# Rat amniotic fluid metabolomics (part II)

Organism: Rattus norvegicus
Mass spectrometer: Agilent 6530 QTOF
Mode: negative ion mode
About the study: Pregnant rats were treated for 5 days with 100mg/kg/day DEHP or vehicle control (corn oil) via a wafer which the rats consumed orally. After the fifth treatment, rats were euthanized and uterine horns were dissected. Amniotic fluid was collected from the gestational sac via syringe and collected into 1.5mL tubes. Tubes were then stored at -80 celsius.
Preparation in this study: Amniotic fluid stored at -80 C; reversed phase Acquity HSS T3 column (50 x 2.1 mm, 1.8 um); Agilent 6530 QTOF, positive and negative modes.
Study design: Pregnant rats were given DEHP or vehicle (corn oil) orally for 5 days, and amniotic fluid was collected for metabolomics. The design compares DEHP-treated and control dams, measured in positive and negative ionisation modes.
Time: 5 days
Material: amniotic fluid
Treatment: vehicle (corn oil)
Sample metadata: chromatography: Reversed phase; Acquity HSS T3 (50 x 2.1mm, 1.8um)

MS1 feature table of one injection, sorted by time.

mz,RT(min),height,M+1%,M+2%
967.002,0.33,3.8e3,12,-
956.974,0.34,1.4e3,-,-
130.963,0.38,1.1e3,-,-
146.937,0.43,1.4e3,-,-
982.991,0.47,1.9e3,-,-
255.821,0.47,1.8e3,-,-
219.847,0.47,1.1e3,-,-
288.936,0.48,3.3e3,-,-
164.836,0.48,2.5e3,-,-
257.819,0.48,1.9e3,-,-
330.917,0.48,1.3e3,-,-
207.836,0.48,1.3e3,-,-
265.851,0.48,1.2e3,-,-
390.925,0.49,3.1e3,-,-
324.939,0.49,2.4e3,-,-
376.910,0.49,2.0e3,-,-
389.938,0.49,1.6e3,-,-
265.928,0.49,1.5e3,-,-
378.909,0.49,1.4e3,-,-
217.864,0.49,9.8e2,-,-
322.941,0.50,5.8e3,-,-
264.928,0.50,5.7e3,-,-
340.946,0.50,5.5e3,36,33
216.936,0.50,3.9e3,-,-
387.941,0.50,3.6e3,-,-
500.919,0.50,1.7e3,-,-
176.825,0.50,1.2e3,-,-
426.925,0.50,1.1e3,-,-
171.834,0.50,9.8e2,-,-
408.935,0.50,4.3e3,-,-
487.038,0.50,2.1e3,-,-
218.934,0.50,2.0e3,-,-
295.152,0.51,3.6e3,-,-
476.921,0.51,2.8e3,-,-
352.911,0.51,2.2e3,-,-
563.141,0.52,5.2e3,32,-
631.128,0.52,3.2e3,-,-
699.115,0.52,3.1e3,-,-
925.072,0.53,5.4e3,-,-
993.056,0.53,4.7e3,-,-
704.971,0.53,4.3e3,-,-
335.045,0.53,4.1e3,-,-
403.032,0.53,3.7e3,-,-
606.995,0.53,3.5e3,-,-
471.019,0.53,3.5e3,-,-
568.995,0.53,3.1e3,-,-
742.970,0.53,2.9e3,-,-
658.891,0.53,2.3e3,-,-
435.144,0.53,1.6e3,-,-
503.133,0.53,1.5e3,-,-
672.862,0.54,5.7e3,-,-
400.909,0.54,5.3e3,-,-
332.921,0.54,4.9e3,-,-
267.057,0.54,3.4e3,-,-
264.934,0.54,3.2e3,-,-
840.945,0.54,3.1e3,-,-
549.258,0.56,5.9e3,-,-
404.776,0.56,5.8e3,-,-
162.912,0.56,5.4e3,-,-
375.138,0.56,4.7e3,-,-
470.765,0.56,4.6e3,-,-
359.179,0.56,4.0e3,-,-
131.081,0.56,3.5e3,-,-
416.802,0.56,3.0e3,-,-
307.150,0.56,1.7e3,-,-
326.759,0.57,5.7e3,-,-
334.790,0.57,5.4e3,-,-
328.756,0.57,4.9e3,-,-
570.619,0.57,4.6e3,-,-
394.746,0.57,3.9e3,-,-
560.592,0.57,3.2e3,-,-
512.660,0.57,3.0e3,-,-
510.663,0.57,2.7e3,-,-
804.453,0.57,2.6e3,-,-
384.718,0.57,2.5e3,-,-
562.589,0.57,2.2e3,-,-
502.633,0.57,2.2e3,-,-
284.776,0.57,2.0e3,-,-
386.715,0.57,2.0e3,-,-
518.692,0.57,1.9e3,-,-
558.593,0.57,1.8e3,-,-
500.635,0.57,1.7e3,-,-
330.752,0.57,1.6e3,-,-
598.704,0.59,2.4e3,-,-
163.992,0.62,2.9e3,-,-
223.052,0.62,2.1e3,-,-
786.593,0.62,1.9e3,-,-
152.004,0.63,2.9e3,-,-
805.982,0.65,1.2e3,-,-
366.059,0.66,5.7e3,-,-
114.055,0.66,5.3e3,-,-
295.056,0.66,4.8e3,-,-
327.040,0.66,4.5e3,-,-
247.086,0.66,4.2e3,-,-
180.059,0.66,4.1e3,-,-
539.138,0.66,3.8e3,-,-
956.975,0.66,3.8e3,-,-
103.005,0.66,3.8e3,-,-
324.090,0.66,3.7e3,-,-
287.052,0.66,3.7e3,-,-
479.119,0.66,3.5e3,-,-
150.046,0.66,3.4e3,-,-
71.016,0.66,3.1e3,-,-
332.062,0.66,2.4e3,-,-
161.044,0.66,2.4e3,-,-
368.051,0.66,1.8e3,-,-
240.063,0.67,4.5e3,-,-
411.109,0.67,4.1e3,-,-
163.060,0.67,3.7e3,-,-
243.009,0.67,3.2e3,-,-
673.230,0.67,3.0e3,-,-
169.023,0.67,2.5e3,-,-
290.080,0.67,2.5e3,-,-
99.010,0.67,1.9e3,-,-
448.101,0.67,1.5e3,-,-
413.111,0.67,1.5e3,-,-
170.001,0.68,5.7e3,-,-
142.997,0.68,5.6e3,-,-
403.026,0.68,5.4e3,-,-
387.876,0.68,4.5e3,-,-
385.878,0.68,4.2e3,-,-
161.010,0.68,3.9e3,-,-
272.796,0.68,3.8e3,-,-
425.011,0.68,3.5e3,-,-
382.045,0.68,3.1e3,-,-
445.834,0.68,3.0e3,-,-
386.717,0.68,2.4e3,-,-
443.838,0.68,2.3e3,-,-
444.675,0.68,2.1e3,-,-
503.793,0.68,2.1e3,-,-
162.979,0.68,2.0e3,-,-
128.037,0.68,2.0e3,-,-
505.790,0.68,2.0e3,-,-
389.878,0.68,1.8e3,-,-
189.036,0.68,1.7e3,-,-
320.934,0.68,1.6e3,-,-
214.842,0.68,1.6e3,-,-
388.713,0.68,1.5e3,-,-
446.671,0.68,1.4e3,-,-
504.631,0.68,1.2e3,-,-
402.114,0.68,1.0e3,-,-
329.918,0.69,5.8e3,-,-
212.842,0.69,5.3e3,-,-
116.036,0.69,5.2e3,-,-
202.974,0.69,4.8e3,-,-
146.966,0.69,4.3e3,-,-
202.927,0.69,3.7e3,-,-
384.719,0.69,3.2e3,-,-
434.088,0.69,3.0e3,-,-
122.986,0.69,2.8e3,-,-
284.775,0.69,2.2e3,-,-
124.992,0.69,1.9e3,-,-
78.920,0.69,1.9e3,-,-
500.637,0.69,1.5e3,-,-
138.876,0.69,1.2e3,-,-
206.067,0.70,1.9e3,-,-
80.918,0.70,1.8e3,-,-
563.910,0.70,1.3e3,-,-
260.887,0.70,1.2e3,-,-
57.036,0.70,1.1e3,-,-
447.994,0.70,5.0e3,-,-
193.816,0.70,4.5e3,-,-
213.002,0.70,4.5e3,-,-
359.036,0.70,3.4e3,-,-
390.877,0.70,2.8e3,-,-
446.834,0.70,2.5e3,-,-
410.858,0.70,2.3e3,-,-
134.891,0.70,2.2e3,-,-
410.034,0.70,2.0e3,-,-
408.861,0.70,1.9e3,-,-
466.820,0.70,1.8e3,-,-
158.045,0.70,1.7e3,-,-
526.774,0.70,1.5e3,-,-
644.853,0.70,1.4e3,-,-
369.012,0.70,1.1e3,-,-
684.984,0.72,3.7e3,-,-
564.911,0.72,3.7e3,38,-
279.908,0.72,2.8e3,-,-
524.974,0.72,2.3e3,-,-
442.982,0.72,2.3e3,-,-
468.815,0.72,1.9e3,-,-
344.888,0.72,1.9e3,-,-
421.001,0.72,1.6e3,-,-
586.888,0.72,1.4e3,-,-
580.887,0.72,1.1e3,-,-
234.982,0.72,1.1e3,-,-
474.032,0.73,2.4e3,-,-
132.868,0.73,1.6e3,-,-
289.066,0.73,1.2e3,-,-
382.944,0.73,1.2e3,-,-
209.069,0.74,3.9e3,-,-
339.963,0.74,1.9e3,-,-
160.025,0.74,1.8e3,-,-
194.987,0.74,1.7e3,-,-
314.891,0.74,1.7e3,-,-
211.073,0.74,9.9e2,-,-
282.010,0.75,4.2e3,-,-
212.838,0.75,2.0e3,-,-
212.874,0.75,1.9e3,-,-
293.053,0.75,1.9e3,-,-
